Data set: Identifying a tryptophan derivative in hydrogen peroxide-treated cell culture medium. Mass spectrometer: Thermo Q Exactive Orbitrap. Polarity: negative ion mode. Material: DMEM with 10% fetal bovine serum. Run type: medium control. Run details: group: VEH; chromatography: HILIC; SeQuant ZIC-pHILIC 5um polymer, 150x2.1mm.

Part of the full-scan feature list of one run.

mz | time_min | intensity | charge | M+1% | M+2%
179.929 | 25.73 | 3.9e4 | - | - | -
198.956 | 25.73 | 3.4e4 | - | - | -
520.757 | 25.73 | 3.4e4 | - | - | -
422.798 | 25.73 | 3.1e4 | - | - | -
514.684 | 25.73 | 2.1e4 | - | - | -
202.901 | 25.73 | 2.1e4 | - | - | -
358.800 | 25.76 | 1.9e5 | - | - | -
254.863 | 25.76 | 1.4e5 | - | - | -
194.907 | 25.76 | 1.0e5 | - | - | -
210.881 | 25.76 | 8.8e4 | - | - | -
262.904 | 25.76 | 8.3e4 | - | - | -
238.885 | 25.76 | 6.6e4 | - | - | -
190.882 | 25.76 | 6.1e4 | - | - | -
430.740 | 25.76 | 5.9e4 | - | - | -
498.775 | 25.76 | 5.7e4 | - | - | -
202.917 | 25.76 | 5.2e4 | - | - | -
414.766 | 25.76 | 4.7e4 | - | - | -
512.686 | 25.76 | 4.4e4 | - | - | -
218.914 | 25.76 | 3.8e4 | - | - | -
242.895 | 25.76 | 3.5e4 | - | - | -
276.895 | 25.76 | 3.0e4 | - | - | -
272.828 | 25.76 | 3.0e4 | - | - | -
340.814 | 25.76 | 2.9e4 | - | - | -
91.005 | 25.76 | 2.8e4 | - | - | -
500.773 | 25.76 | 2.6e4 | - | - | -
188.902 | 25.76 | 2.5e4 | - | - | -
440.770 | 25.76 | 2.2e4 | - | - | -
598.732 | 25.76 | 2.2e4 | - | - | -
370.805 | 25.76 | 2.1e4 | - | - | -
674.644 | 25.76 | 2.1e4 | - | - | -
119.001 | 25.78 | 9.5e4 | - | - | -
240.857 | 25.78 | 8.1e4 | - | - | -
232.905 | 25.78 | 6.9e4 | - | - | -
115.975 | 25.78 | 5.5e4 | - | - | -
172.925 | 25.78 | 5.3e4 | - | - | -
210.926 | 25.78 | 4.8e4 | - | - | -
183.965 | 25.78 | 4.3e4 | - | - | -
294.852 | 25.78 | 4.1e4 | - | - | -
636.688 | 25.78 | 3.5e4 | - | - | -
159.964 | 25.78 | 3.4e4 | - | - | -
538.730 | 25.78 | 3.4e4 | - | - | -
340.830 | 25.78 | 3.1e4 | - | - | -
158.936 | 25.78 | 2.9e4 | - | - | -
150.946 | 25.78 | 2.9e4 | - | - | -
432.738 | 25.78 | 2.8e4 | - | - | -
134.969 | 25.78 | 2.5e4 | - | - | -
194.936 | 25.78 | 2.5e4 | - | - | -
182.910 | 25.78 | 2.2e4 | - | - | -
254.872 | 25.80 | 8.9e4 | - | - | -
100.964 | 25.80 | 5.1e4 | - | - | -
476.728 | 25.80 | 2.4e4 | - | - | -
190.891 | 25.80 | 2.2e4 | - | - | -
138.991 | 25.82 | 2.8e4 | - | - | -
270.849 | 25.82 | 2.7e4 | - | - | -
123.980 | 25.82 | 2.3e4 | - | - | -
116.935 | 25.84 | 1.7e5 | - | - | -
134.915 | 25.84 | 1.6e5 | - | - | -
160.911 | 25.84 | 7.2e4 | - | - | -
95.967 | 25.84 | 4.2e4 | - | - | -
139.944 | 25.84 | 4.0e4 | - | - | -
236.794 | 25.84 | 3.7e4 | - | - | -
150.959 | 25.84 | 3.5e4 | - | - | -
198.853 | 25.84 | 3.1e4 | - | - | -
72.957 | 25.84 | 2.5e4 | - | - | -
134.925 | 25.84 | 2.3e4 | - | - | -
95.024 | 25.84 | 2.1e4 | - | - | -
96.988 | 25.86 | 6.1e4 | - | - | -
336.809 | 25.86 | 4.9e4 | - | - | -
127.896 | 25.86 | 3.3e4 | - | - | -
98.966 | 25.86 | 2.9e4 | - | - | -
258.884 | 25.86 | 2.8e4 | - | - | -
212.879 | 25.86 | 2.1e4 | - | - | -
194.949 | 25.88 | 7.8e4 | - | - | -
144.954 | 25.88 | 2.4e4 | - | - | -
91.039 | 25.91 | 2.0e5 | - | - | -
98.024 | 25.93 | 6.3e4 | - | - | -
116.936 | 25.95 | 1.0e5 | - | - | -
160.912 | 25.95 | 4.1e4 | - | - | -
95.968 | 25.95 | 2.2e4 | - | - | -
94.963 | 25.97 | 4.1e4 | - | - | -
116.981 | 26.04 | 5.3e4 | - | - | -
94.963 | 26.04 | 4.3e4 | - | - | -
91.005 | 26.04 | 2.9e4 | - | - | -
93.018 | 26.06 | 6.4e4 | - | - | -
94.997 | 26.09 | 3.1e4 | - | - | -
132.867 | 26.20 | 3.2e4 | - | - | -
162.939 | 26.20 | 2.4e4 | - | - | -
238.889 | 26.29 | 4.3e4 | - | - | -
326.852 | 26.29 | 3.7e4 | - | - | -
196.932 | 26.29 | 2.1e4 | - | - | -
93.018 | 26.32 | 6.9e4 | - | - | -
244.906 | 26.32 | 6.4e4 | - | - | -
101.980 | 26.32 | 2.5e4 | - | - | -
83.024 | 26.39 | 1.1e5 | - | - | -
91.029 | 26.39 | 3.6e4 | - | - | -
68.013 | 26.39 | 3.0e4 | - | - | -
310.878 | 26.39 | 2.9e4 | - | - | -
118.941 | 26.46 | 6.8e4 | - | - | -
91.039 | 26.50 | 1.7e5 | - | - | -
114.935 | 26.50 | 7.0e4 | - | - | -
